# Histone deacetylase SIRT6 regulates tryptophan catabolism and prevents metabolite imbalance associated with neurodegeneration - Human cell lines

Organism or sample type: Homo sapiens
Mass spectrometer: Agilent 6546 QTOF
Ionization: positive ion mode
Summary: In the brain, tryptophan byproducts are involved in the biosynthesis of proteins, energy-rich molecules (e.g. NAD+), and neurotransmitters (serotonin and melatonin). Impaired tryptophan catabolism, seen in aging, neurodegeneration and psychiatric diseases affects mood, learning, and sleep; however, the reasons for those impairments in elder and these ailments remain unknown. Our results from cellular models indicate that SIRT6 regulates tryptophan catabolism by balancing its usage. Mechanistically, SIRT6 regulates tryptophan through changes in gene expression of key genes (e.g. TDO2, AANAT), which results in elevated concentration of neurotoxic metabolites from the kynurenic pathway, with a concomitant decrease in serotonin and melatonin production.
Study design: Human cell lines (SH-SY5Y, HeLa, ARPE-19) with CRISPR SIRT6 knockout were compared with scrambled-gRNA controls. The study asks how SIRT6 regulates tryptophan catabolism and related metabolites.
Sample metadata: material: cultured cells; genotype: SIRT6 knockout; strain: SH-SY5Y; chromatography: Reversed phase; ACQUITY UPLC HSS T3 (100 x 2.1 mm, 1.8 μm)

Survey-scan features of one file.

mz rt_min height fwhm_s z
273.091 11.69 6.7e4 5 -
274.092 11.69 3.6e4 140 -
239.164 11.69 2.6e4 6 -
294.264 11.69 2.5e4 6 -
266.232 11.69 2.5e4 10 -
300.217 11.71 1.6e5 5 1
255.159 11.71 1.4e5 5 1
272.187 11.71 1.2e5 5 1
277.141 11.71 1.2e5 5 1
370.295 11.71 2.1e4 11 -
214.089 11.73 1.4e5 6 1
172.170 11.73 8.4e4 6 -
346.258 11.73 8.1e4 6 -
374.290 11.73 7.0e4 6 -
329.232 11.73 6.3e4 5 -
367.188 11.73 5.5e4 5 -
310.113 11.73 2.5e4 208 -
659.239 11.75 3.2e4 168 1
302.305 11.79 3.3e4 5 -
921.481 11.79 2.9e4 212 -
785.435 11.81 2.4e4 165 -
704.693 11.83 3.7e4 142 -
201.185 11.83 3.3e4 10 -
299.183 11.83 2.6e4 5 -
891.658 11.85 5.6e4 175 -
403.138 11.85 2.3e4 5 -
292.102 11.88 1.1e5 179 -
613.665 11.88 5.2e4 150 -
547.872 11.88 3.4e4 173 -
793.921 11.88 2.1e4 145 -
705.028 11.90 2.4e4 144 -
309.226 11.92 7.3e4 5 -
287.244 11.92 5.9e4 5 -
270.315 11.92 5.2e4 6 -
229.120 11.92 4.7e4 6 -
449.148 11.92 4.3e4 9 1
227.212 11.92 3.6e4 5 -
265.105 11.92 1.8e4 13 -
793.420 11.94 3.8e4 193 -
252.195 11.94 2.9e4 6 -
304.175 11.96 1.3e5 5 -
775.450 11.96 1.1e5 180 -
332.207 11.96 9.2e4 5 -
933.507 11.96 4.7e4 169 -
113.060 11.96 3.7e4 5 -
784.933 11.96 2.7e4 154 1
277.180 11.98 1.2e5 6 1
262.144 11.98 4.5e4 5 -
931.488 12.00 5.2e4 189 2
251.161 12.02 3.9e4 5 -
137.133 12.02 3.9e4 6 -
295.188 12.04 5.5e4 5 -
102.034 12.04 2.2e4 178 -
290.232 12.04 2.1e4 5 -
919.994 12.06 1.4e5 169 2
332.279 12.06 9.5e4 5 -
304.248 12.06 8.4e4 5 -
325.177 12.06 6.8e4 5 1
934.009 12.06 4.8e4 160 -
287.221 12.06 4.6e4 5 -
328.248 12.06 4.1e4 5 -
426.282 12.06 3.0e4 5 -
269.211 12.06 3.0e4 6 -
251.200 12.06 2.7e4 5 -
106.049 12.06 2.6e4 310 -
890.655 12.08 9.4e4 182 -
607.327 12.08 3.6e4 170 -
371.326 12.11 1.1e5 6 1
300.289 12.11 7.3e4 6 -
625.318 12.11 1.9e4 5 1
910.487 12.13 1.6e5 192 2
340.248 12.13 2.4e4 5 -
765.441 12.13 2.2e4 169 -
658.237 12.15 1.1e5 169 -
186.185 12.15 4.6e4 6 -
613.999 12.15 2.9e4 157 3
932.491 12.15 2.0e4 177 -
921.497 12.15 2.0e4 10 -
628.899 12.17 3.6e4 182 -
284.294 12.17 2.3e4 10 -
228.268 12.17 2.2e4 10 -
892.662 12.17 2.1e4 197 -
920.997 12.19 3.7e4 182 -
934.511 12.19 2.8e4 177 -
693.420 12.21 4.9e4 169 2
911.992 12.21 4.2e4 183 -
229.120 12.21 3.1e4 5 -
269.172 12.21 2.2e4 6 -
639.223 12.23 1.4e5 194 -
367.142 12.23 7.7e4 185 -
223.096 12.23 7.0e4 5 -
245.078 12.23 6.4e4 5 -
446.311 12.23 4.8e4 5 -
925.506 12.23 4.4e4 194 -
454.155 12.23 4.2e4 164 -
252.196 12.23 2.0e4 5 -
372.311 12.25 4.8e4 6 -
219.138 12.25 2.2e4 6 -
92.503 12.27 5.0e4 153 -
327.008 12.27 4.2e4 8 -
